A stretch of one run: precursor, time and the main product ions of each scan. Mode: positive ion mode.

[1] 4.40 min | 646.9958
TOP (50-100%):
336.1098
HIGH (20-50%):
428.2093
MID (5-20%):
86.0598	120.0494	212.1217	226.0989	235.0978	244.1106	266.1103	323.1569	331.1485	337.1089	363.1671	395.2232	419.7143	429.2057	468.2388	628.2988

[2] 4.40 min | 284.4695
TOP (50-100%):
110.0385
HIGH (20-50%):
156.0500	207.1020	211.0974
MID (5-20%):
70.0259	93.0092	112.0549	116.0394	116.9519	130.9711	148.9817	162.0799	166.0362	169.0768	178.1111	223.1366	228.1228	235.1022

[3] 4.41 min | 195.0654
TOP (50-100%):
138.0375
HIGH (20-50%):
110.0384	195.0652
MID (5-20%):
83.0233	123.0117
LOW (0-5%):
69.0040	70.0255	81.0061	98.0257	109.0065	110.0114	111.0216	111.0398	139.0411	150.9406	153.0393	154.0472

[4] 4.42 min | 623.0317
TOP (50-100%):
540.0033	623.0319
HIGH (20-50%):
393.9631	455.9820	475.9882	477.9844	558.0152
MID (5-20%):
289.9287	291.9248	331.9425	351.9495	373.9545	413.9698	415.9633	457.9786	541.0048
LOW (0-5%):
269.9212	329.9459

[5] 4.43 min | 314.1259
TOP (50-100%):
268.0799
MID (5-20%):
184.0897	212.0859	269.0834
LOW (0-5%):
70.0254	98.9416	110.0375	213.0917	240.0818	256.9470	270.0837	286.0938

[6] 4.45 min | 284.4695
TOP (50-100%):
110.0382
HIGH (20-50%):
156.0486
MID (5-20%):
86.0589	93.0116	112.0535	116.0393	116.9541	120.0255	129.0712	162.0760	169.0708	178.1081	211.0976	217.0882	223.1381	228.1264	235.1011

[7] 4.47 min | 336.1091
TOP (50-100%):
336.1084
HIGH (20-50%):
110.0389
MID (5-20%):
70.0247	84.0440	98.9408	129.0728	130.0571	147.0835	308.0742
LOW (0-5%):
83.0253	93.0108	116.0373	116.9535	148.9851	155.0629	231.1006	244.1452	292.9694

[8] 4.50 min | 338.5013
TOP (50-100%):
110.0389	336.1099
HIGH (20-50%):
70.0254	129.0726	130.0560	244.1474
MID (5-20%):
75.9848	84.0433	98.9402	120.0493	147.0832	168.0886	181.1103	217.1135	256.9515	266.1439	274.9587	292.9725

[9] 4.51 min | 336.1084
TOP (50-100%):
110.0385
MID (5-20%):
70.0267	84.0434	98.9400	116.9528	120.0485	129.0715	130.0573	139.0945	148.9871	167.0938	217.1092	231.1050	244.1469	266.1407	274.9571	292.9691	336.1094

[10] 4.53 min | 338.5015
TOP (50-100%):
110.0390
HIGH (20-50%):
120.0490	129.0724	244.1478	292.9722
MID (5-20%):
70.0248	84.0443	98.9402	130.0553	130.9718	147.0844	155.0629	217.1089	249.1196	256.9500	266.1475	274.9626	336.1090

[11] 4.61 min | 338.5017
TOP (50-100%):
110.0383
HIGH (20-50%):
84.0428	244.1477	274.9570
MID (5-20%):
70.0260	98.9407	115.0547	129.0712	130.0589	130.9741	139.0933	147.0854	161.0776	217.1112	226.1390	249.1175	266.1454	292.9726

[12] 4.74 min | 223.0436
TOP (50-100%):
190.9782	207.0105	208.9913
MID (5-20%):
73.0074	132.9839	150.9968	169.0097	170.9886	188.9983	191.9788	192.9786	209.9906	210.9882
LOW (0-5%):
91.0202	154.9938	162.9441	194.9736	208.0092

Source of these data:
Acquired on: impact HD
Sample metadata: run type: blank
Data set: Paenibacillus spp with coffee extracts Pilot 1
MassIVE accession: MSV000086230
